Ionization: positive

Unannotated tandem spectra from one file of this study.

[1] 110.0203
mz,intensity
96.962,100
97.970,82

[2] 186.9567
mz,intensity
96.962,100

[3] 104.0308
mz,intensity
61.008,15
66.020,3
68.983,5
70.013,12
79.019,3
84.960,100

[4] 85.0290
mz,intensity
81.035,16
85.029,100

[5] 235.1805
mz,intensity
97.968,15
130.010,10
147.080,7
156.082,14
157.084,8
159.081,21
165.087,9
176.096,2
182.191,100
183.197,8
184.082,3
186.087,5
188.096,4
190.104,3
191.098,5
199.093,17
206.089,8
217.084,2
230.114,7

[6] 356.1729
mz,intensity
96.961,100
142.968,13

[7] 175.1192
mz,intensity
101.942,72
117.069,100
126.973,73
136.063,33
137.986,59
142.967,50
168.095,40
172.078,22
175.121,60

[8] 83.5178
mz,intensity
53.022,4
61.008,92
63.004,2
66.020,24
68.018,2
70.013,100
70.981,7
72.010,3
77.021,7
79.019,32
82.015,84

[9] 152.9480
mz,intensity
90.977,100
106.951,7

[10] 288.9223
mz,intensity
90.977,100
106.951,7
152.948,3
158.965,28
220.935,31
226.952,38
242.927,12
272.946,14
282.906,3
288.923,47

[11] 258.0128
mz,intensity
96.962,18
99.043,3
101.940,3
123.080,9
126.972,4
137.058,7
137.989,3
145.102,10
149.059,5
166.030,2
167.073,8
175.079,5
183.106,3
185.091,5
189.090,7
197.094,3
213.100,4
217.119,3
227.109,4
233.115,4
245.111,3
256.015,100
258.012,72

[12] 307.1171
mz,intensity
58.065,14
89.060,3
246.186,3
264.196,100

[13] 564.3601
mz,intensity
58.065,6
75.067,4
105.141,10
122.071,5
123.151,17
134.069,4
264.196,48
275.235,100

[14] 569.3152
mz,intensity
58.065,6
105.141,10
122.071,5
123.151,17
264.196,48
275.235,100
569.316,6

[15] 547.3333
mz,intensity
58.065,6
105.141,10
122.071,5
123.151,17
264.196,48
275.235,100

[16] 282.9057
mz,intensity
90.977,100
106.951,7
158.964,20
220.935,33
226.952,28
242.928,8
266.929,2
272.947,14
282.905,5

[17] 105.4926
mz,intensity
61.008,15
66.020,3
70.013,12
79.019,3
82.015,12
84.960,100

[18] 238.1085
mz,intensity
139.032,100
181.090,26
193.087,25
209.059,8
209.094,20
211.090,22
219.099,35

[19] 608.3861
mz,intensity
165.070,3
193.065,3
211.076,5
237.091,2
268.133,6
328.154,4
370.165,100
372.171,2

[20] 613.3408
mz,intensity
165.070,3
193.065,3
211.076,5
237.091,2
268.133,6
328.154,4
370.165,100
372.171,2

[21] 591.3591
mz,intensity
165.070,3
193.065,3
211.076,5
237.091,2
268.133,6
328.154,4
370.165,100
372.171,2

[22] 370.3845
mz,intensity
165.070,35
181.065,13
183.081,14
191.086,28
193.065,44
201.089,11
209.060,20
211.076,77
219.081,24
237.091,23
268.134,100
310.144,27
328.155,66
370.385,17

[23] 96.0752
mz,intensity
83.050,4
93.057,56
96.075,100

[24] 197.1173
mz,intensity
107.049,6
134.072,100
135.116,4
163.038,3
180.083,16
197.118,9

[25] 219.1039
mz,intensity
93.057,22
95.050,5
95.084,3
107.084,7
109.068,10
121.101,3
125.060,9
134.072,100
145.101,6
151.076,23
157.100,4
167.077,3
173.096,4
175.111,2
180.083,11
189.093,3
197.118,9

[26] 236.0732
mz,intensity
95.049,46
95.085,42
96.961,65
99.045,41
100.114,38
109.066,68
115.055,39
117.069,48
119.086,100
121.101,43
123.080,63
129.069,40
131.085,53
139.076,39
141.068,52
143.084,71
145.100,63
153.066,37
155.079,50
157.100,59
159.081,85
159.117,51
163.076,64
165.082,44
167.075,44
171.081,37
173.097,49
175.075,39
175.110,47
177.091,77
181.085,58
189.092,43
195.110,51
207.103,89
210.091,92
215.104,45

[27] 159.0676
mz,intensity
95.050,100
101.941,25
121.102,86
139.076,45

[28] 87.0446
mz,intensity
69.034,57
87.044,100

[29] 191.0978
mz,intensity
69.034,57
87.044,100
111.079,35
163.076,66
177.089,73

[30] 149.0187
mz,intensity
90.977,100
106.951,7
